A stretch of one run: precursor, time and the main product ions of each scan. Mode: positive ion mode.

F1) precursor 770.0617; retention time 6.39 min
# m/e,norm. int.
770.060,86
759.571,558
758.568,627
722.481,73
721.476,107
597.485,87
581.540,417
580.538,1000
579.534,143
184.073,300

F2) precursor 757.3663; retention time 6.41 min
# m/e,norm. int.
740.519,38
732.553,26
599.504,35
185.078,104
184.074,1000

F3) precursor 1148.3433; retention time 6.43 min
# m/e,norm. int.
1148.338,278
781.552,84
780.550,1000
759.573,82
758.565,888
746.566,44
721.478,83
597.487,32
184.073,85

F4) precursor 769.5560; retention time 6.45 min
# m/e,norm. int.
761.579,29
760.575,28
759.572,57
758.570,451
752.551,71
721.479,65
597.485,47
580.539,1000
579.537,107
184.074,145

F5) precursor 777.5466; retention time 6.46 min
# m/e,norm. int.
777.543,1000
760.584,13
758.568,46
737.438,22
649.422,42
605.542,19
575.502,57
502.329,141
478.329,105
184.073,37

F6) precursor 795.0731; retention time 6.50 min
# m/e,norm. int.
787.600,296
786.591,580
785.594,519
784.586,969
781.545,222
780.554,323
759.569,292
758.574,252
579.536,1000
184.074,673

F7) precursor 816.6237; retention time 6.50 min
# m/e,norm. int.
816.620,155
758.569,1000
184.074,143

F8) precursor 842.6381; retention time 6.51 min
# m/e,norm. int.
842.637,144
784.585,1000
184.074,121

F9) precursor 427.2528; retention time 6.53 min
# m/e,norm. int.
427.253,1000
329.147,37
324.325,20
263.059,17
261.083,23
247.063,111
194.997,59
180.980,42
179.002,230
164.984,139

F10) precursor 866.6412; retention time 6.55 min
# m/e,norm. int.
866.638,158
808.585,1000
184.074,110

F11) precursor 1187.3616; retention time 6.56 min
# m/e,norm. int.
1187.354,268
808.584,188
807.571,102
806.564,692
785.588,132
784.583,1000
782.572,69
772.583,191
758.572,85
184.073,92

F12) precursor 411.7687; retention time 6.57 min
# m/e,norm. int.
411.773,229
346.212,68
345.211,1000
337.208,88
321.221,40
319.196,319
295.195,62
163.016,43
125.000,50
86.098,64

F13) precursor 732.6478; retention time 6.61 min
# m/e,norm. int.
730.252,73
714.599,130
185.076,418
184.073,1000
125.000,62
86.098,25

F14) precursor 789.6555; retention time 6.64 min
# m/e,norm. int.
784.586,27
731.606,1000
730.487,107
606.495,22
184.073,266

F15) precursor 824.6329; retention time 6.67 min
# m/e,norm. int.
766.575,1000
184.074,151

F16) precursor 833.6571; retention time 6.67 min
# m/e,norm. int.
775.590,1000
774.591,103
774.511,351
773.516,61
734.565,224
650.523,310
649.515,45
628.534,59
185.079,59
184.073,708

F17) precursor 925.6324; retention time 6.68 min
# m/e,norm. int.
925.631,193
731.604,1000
184.074,168

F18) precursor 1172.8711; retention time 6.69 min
# m/e,norm. int.
1172.857,422
785.585,490
784.585,1000
772.581,192
768.594,250
758.566,171
743.584,224
742.577,468
734.571,192
184.072,189

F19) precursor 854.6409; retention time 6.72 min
# m/e,norm. int.
854.635,220
796.585,1000
184.073,120

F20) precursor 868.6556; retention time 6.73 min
# m/e,norm. int.
868.653,163
810.601,1000
184.074,104

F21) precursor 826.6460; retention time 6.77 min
# m/e,norm. int.
826.643,184
768.592,1000
184.074,146

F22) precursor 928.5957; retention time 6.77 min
# m/e,norm. int.
928.605,259
893.239,20
760.587,74
734.573,1000
184.075,129

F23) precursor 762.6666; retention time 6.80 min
# m/e,norm. int.
760.139,132
497.344,20
186.078,310
185.077,571
184.074,1000
125.000,61
86.098,28

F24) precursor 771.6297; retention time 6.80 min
# m/e,norm. int.
763.598,57
762.593,79
761.587,140
760.586,1000
723.495,153
599.502,109
577.520,41
186.078,41
185.077,107
184.074,690

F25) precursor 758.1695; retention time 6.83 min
# m/e,norm. int.
185.076,51
184.074,1000
125.000,26

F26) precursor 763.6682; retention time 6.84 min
# m/e,norm. int.
761.143,57
187.081,45
186.078,328
185.077,435
184.074,1000
125.000,25

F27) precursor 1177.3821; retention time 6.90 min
# m/e,norm. int.
1177.378,552
834.598,427
810.605,708
786.599,424
783.571,291
782.567,382
761.588,358
760.586,1000
758.570,218
184.074,262

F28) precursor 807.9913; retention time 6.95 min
# m/e,norm. int.
788.605,377
787.604,1000
786.599,844
749.514,70
625.517,59
185.076,51
184.073,506

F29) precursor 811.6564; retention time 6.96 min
# m/e,norm. int.
808.998,186
525.375,36
524.372,29
185.076,426
184.073,1000
125.000,81
86.098,33

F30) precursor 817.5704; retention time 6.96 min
# m/e,norm. int.
817.574,1000
811.604,112
786.597,24
759.583,108
675.440,45
603.527,26
526.326,53
506.362,85
502.325,63
184.074,62

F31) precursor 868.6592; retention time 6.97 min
# m/e,norm. int.
868.653,149
810.601,1000
184.074,111

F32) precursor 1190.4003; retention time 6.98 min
# m/e,norm. int.
1190.386,259
810.599,84
809.587,91
808.582,1000
787.600,105
786.599,899
774.603,33
749.514,69
625.513,40
184.073,73

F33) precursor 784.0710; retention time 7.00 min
# m/e,norm. int.
760.586,23
185.077,39
184.074,1000
125.000,23

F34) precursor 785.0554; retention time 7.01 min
# m/e,norm. int.
782.570,54
761.586,36
760.585,47
185.077,83
184.074,1000
125.001,24

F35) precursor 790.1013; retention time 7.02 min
# m/e,norm. int.
787.602,50
786.601,39
775.612,26
605.549,37
187.081,44
186.078,301
185.077,392
184.074,1000
125.000,39

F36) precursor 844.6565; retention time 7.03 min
# m/e,norm. int.
844.654,134
786.601,1000
184.074,120

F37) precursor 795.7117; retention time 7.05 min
# m/e,norm. int.
788.608,56
787.604,937
786.601,1000
654.554,164
185.077,38
184.074,330

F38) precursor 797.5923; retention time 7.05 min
# m/e,norm. int.
789.613,67
788.606,62
787.607,103
786.601,1000
749.510,127
656.560,53
625.519,112
603.536,29
185.077,68
184.074,983

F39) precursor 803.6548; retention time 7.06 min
# m/e,norm. int.
803.661,1000
798.611,13
787.606,11
786.604,135
785.666,11
745.597,154
604.538,32
603.529,13
387.292,10
184.074,277

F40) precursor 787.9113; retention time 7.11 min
# m/e,norm. int.
785.076,146
525.375,32
524.370,23
185.076,402
184.073,1000
125.000,75
86.098,31

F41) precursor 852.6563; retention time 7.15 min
# m/e,norm. int.
852.646,245
794.605,1000
184.073,113

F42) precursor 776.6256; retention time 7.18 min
# m/e,norm. int.
718.575,97
635.541,292
508.286,64
392.293,467
390.279,38
387.290,73
385.274,1000
307.301,39
185.077,70
184.074,292

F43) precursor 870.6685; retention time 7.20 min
# m/e,norm. int.
870.669,136
812.616,1000
184.074,102

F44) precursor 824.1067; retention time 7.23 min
# m/e,norm. int.
824.109,254
814.615,44
813.619,685
812.617,763
776.531,121
775.523,140
652.537,81
651.539,58
185.077,71
184.073,1000

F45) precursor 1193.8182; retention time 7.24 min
# m/e,norm. int.
1193.805,1000
1176.772,49
1120.710,101
1064.651,106
1008.613,28
1008.575,29
813.615,46
812.620,66
260.172,37
259.169,141

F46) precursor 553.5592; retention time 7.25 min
# m/e,norm. int.
535.530,1000
517.517,147
505.516,40
283.284,83
282.280,82
265.273,541
264.269,528
253.271,58
252.269,54

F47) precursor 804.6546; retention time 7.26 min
# m/e,norm. int.
804.657,205
746.607,1000
184.074,155

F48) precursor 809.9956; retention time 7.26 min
# m/e,norm. int.
807.632,98
791.646,35
788.610,21
787.607,26
785.653,60
750.575,43
750.515,106
626.582,26
626.523,66
184.074,1000

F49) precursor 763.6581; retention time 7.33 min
# m/e,norm. int.
761.154,74
185.077,314
184.074,1000
125.000,43

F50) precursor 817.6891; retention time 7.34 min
# m/e,norm. int.
759.638,1000
759.565,86
184.074,309

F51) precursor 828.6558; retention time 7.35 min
# m/e,norm. int.
828.653,346
770.607,1000
385.274,22
184.073,156

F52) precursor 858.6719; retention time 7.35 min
# m/e,norm. int.
858.665,155
800.616,1000
184.074,103

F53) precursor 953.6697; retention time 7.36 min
# m/e,norm. int.
953.675,188
759.640,1000
184.075,150

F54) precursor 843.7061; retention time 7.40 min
# m/e,norm. int.
843.698,124
785.652,1000
184.074,202

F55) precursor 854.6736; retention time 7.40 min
# m/e,norm. int.
854.671,127
796.622,1000
184.074,116

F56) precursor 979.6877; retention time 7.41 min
# m/e,norm. int.
979.680,186
785.653,1000
184.073,141

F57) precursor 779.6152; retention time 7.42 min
# m/e,norm. int.
761.569,76
638.557,668
511.300,89
419.310,72
393.296,337
392.292,419
388.292,1000
387.290,815
362.276,101
361.274,86

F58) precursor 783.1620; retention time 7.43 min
# m/e,norm. int.
765.651,76
764.630,103
760.583,227
724.569,141
642.559,81
641.566,74
603.591,100
584.575,102
185.077,106
184.074,1000

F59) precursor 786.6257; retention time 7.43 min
# m/e,norm. int.
784.124,87
768.645,121
185.076,333
184.073,1000
125.000,60
86.098,25

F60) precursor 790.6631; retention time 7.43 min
# m/e,norm. int.
788.087,67
605.549,22
186.078,157
185.077,394
184.074,1000
125.000,34

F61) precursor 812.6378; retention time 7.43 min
# m/e,norm. int.
810.056,96
794.660,125
185.076,323
184.073,1000
125.000,58
86.098,22

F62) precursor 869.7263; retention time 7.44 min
# m/e,norm. int.
869.719,124
811.667,1000
184.074,185

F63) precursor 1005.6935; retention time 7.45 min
# m/e,norm. int.
1005.693,208
811.666,1000
811.595,68
184.073,125

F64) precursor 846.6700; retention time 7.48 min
# m/e,norm. int.
846.664,162
788.614,1000
184.074,110

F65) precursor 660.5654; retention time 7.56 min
# m/e,norm. int.
660.556,1000
643.529,608
625.526,769
625.471,776
483.388,390
409.351,120
363.290,229
341.302,107
337.276,437
285.172,117

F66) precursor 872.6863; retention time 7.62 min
# m/e,norm. int.
872.680,211
814.631,1000
184.073,105

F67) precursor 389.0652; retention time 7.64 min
# m/e,norm. int.
389.067,69
371.056,203
195.037,1000
134.979,38
116.969,271

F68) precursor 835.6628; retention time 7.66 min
# m/e,norm. int.
835.657,1000
777.622,100
776.592,173
775.576,7
656.618,6
652.598,68
652.538,23
651.584,7
185.077,7
184.074,56

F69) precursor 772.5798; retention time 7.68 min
# m/e,norm. int.
754.637,55
631.566,798
184.074,1000

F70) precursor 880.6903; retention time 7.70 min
# m/e,norm. int.
880.690,209
822.637,1000
820.548,21
686.440,39
184.074,106

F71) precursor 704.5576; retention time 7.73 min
# m/e,norm. int.
704.567,1000
686.566,22
563.536,164
392.289,152
313.274,258
307.299,17
294.323,20
185.077,29
184.073,123
59.064,16

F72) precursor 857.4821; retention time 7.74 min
# m/e,norm. int.
857.481,52
799.666,1000
195.035,30
184.073,158

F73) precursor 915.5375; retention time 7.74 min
# m/e,norm. int.
915.547,75
857.614,21
857.502,32
857.473,56
721.506,1000
253.089,375
195.035,115
59.063,43

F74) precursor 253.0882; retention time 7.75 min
# m/e,norm. int.
253.092,92
195.037,1000
134.979,61
116.968,598
88.937,26
59.063,412

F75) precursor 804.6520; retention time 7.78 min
# m/e,norm. int.
799.670,129
787.663,82
786.582,101
776.581,58
746.608,720
663.574,302
420.322,502
385.274,1000
185.074,61
184.073,416

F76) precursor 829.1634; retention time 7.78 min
# m/e,norm. int.
821.659,221
813.717,185
813.680,473
811.678,240
810.688,240
770.598,256
768.525,216
666.634,226
648.622,182
184.073,1000

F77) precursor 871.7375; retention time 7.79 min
# m/e,norm. int.
871.737,128
813.683,1000
184.074,183

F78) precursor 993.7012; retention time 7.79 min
# m/e,norm. int.
933.668,49
933.630,100
830.533,20
813.682,78
799.663,1000
788.669,23
781.672,23
184.073,180

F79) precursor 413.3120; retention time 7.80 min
# m/e,norm. int.
413.313,1000
404.797,27
404.309,310
311.022,38
293.004,119
264.283,43
264.269,58
232.983,96
222.020,39
162.946,143

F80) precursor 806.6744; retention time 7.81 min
# m/e,norm. int.
787.683,34
777.108,37
748.619,1000
665.582,59
604.605,44
586.594,31
415.318,21
389.311,39
184.074,200

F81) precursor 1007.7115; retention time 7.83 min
# m/e,norm. int.
1007.711,200
813.685,1000
184.073,127

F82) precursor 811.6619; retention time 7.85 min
# m/e,norm. int.
811.662,1000
809.650,164
787.669,102
776.595,30
752.584,93
751.582,20
750.577,32
628.590,41
626.583,21
184.073,235

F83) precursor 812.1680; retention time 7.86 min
# m/e,norm. int.
812.166,313
810.656,771
809.650,903
788.672,572
787.670,634
777.595,163
776.593,196
751.583,170
750.578,206
184.073,1000

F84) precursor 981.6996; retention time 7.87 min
# m/e,norm. int.
981.699,209
787.670,1000
184.073,149

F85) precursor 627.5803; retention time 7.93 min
# m/e,norm. int.
551.505,104
341.281,33
313.271,89
297.349,31
59.062,1000

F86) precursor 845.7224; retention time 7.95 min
# m/e,norm. int.
845.719,134
787.667,1000
184.074,195

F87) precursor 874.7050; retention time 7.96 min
# m/e,norm. int.
816.655,1000
815.691,50
184.073,243

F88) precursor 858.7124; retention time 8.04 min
# m/e,norm. int.
800.651,1000
717.614,33
184.074,124

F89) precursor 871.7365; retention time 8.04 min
# m/e,norm. int.
871.738,152
813.684,1000
184.074,168

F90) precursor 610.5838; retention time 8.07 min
# m/e,norm. int.
577.521,147
575.504,1000
355.066,360
339.297,84
337.285,112
313.272,122
281.046,77
267.003,100
236.228,94
59.063,299

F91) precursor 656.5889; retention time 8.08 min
# m/e,norm. int.
656.595,1000
638.611,113
621.537,129
620.601,54
609.378,43
591.364,87
337.073,54
327.051,53
309.048,122
59.062,113

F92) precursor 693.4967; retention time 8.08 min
# m/e,norm. int.
693.503,1000
691.347,61
633.477,626
576.580,58
576.554,23
437.322,44
377.238,62
339.230,43
321.213,356
295.194,91

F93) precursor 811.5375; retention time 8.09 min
# m/e,norm. int.
811.537,368
793.671,1000
752.591,349
631.621,427
628.596,128
617.508,966
613.606,108
262.255,115
217.019,370
184.074,875

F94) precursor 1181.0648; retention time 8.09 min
# m/e,norm. int.
1181.068,178
1163.841,54
612.556,1000
595.531,139
586.539,269
577.518,758
569.508,59
551.504,694
339.290,244
313.275,227

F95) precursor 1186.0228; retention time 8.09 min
# m/e,norm. int.
1186.017,362
617.509,1000
591.495,397

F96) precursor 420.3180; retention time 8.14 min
# m/e,norm. int.
420.321,1000
411.818,26
411.315,314
325.039,48
264.272,77
250.252,21
240.033,26
222.021,60
184.075,21
162.946,163

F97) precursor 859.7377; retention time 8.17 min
# m/e,norm. int.
859.736,171
801.684,1000
184.074,190

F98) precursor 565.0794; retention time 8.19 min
# m/e,norm. int.
565.085,85
371.055,1000
353.044,24
329.007,111
310.999,39
268.949,30
195.036,230
116.969,30

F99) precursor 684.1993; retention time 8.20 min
# m/e,norm. int.
684.202,1000
429.088,262
400.991,26
359.028,17
355.070,116
341.019,191
281.051,30
266.999,25
221.084,48
207.035,25

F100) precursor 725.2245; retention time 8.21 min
# m/e,norm. int.
725.230,1000
665.008,177
643.546,92
643.521,141
621.040,384
603.032,170
427.032,65
427.008,177
195.036,436
59.062,179

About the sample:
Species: Homo sapiens
Clinical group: bipolar disorder (type I)
Method: positive mode QTOF
Material: fasted plasma
Dataset: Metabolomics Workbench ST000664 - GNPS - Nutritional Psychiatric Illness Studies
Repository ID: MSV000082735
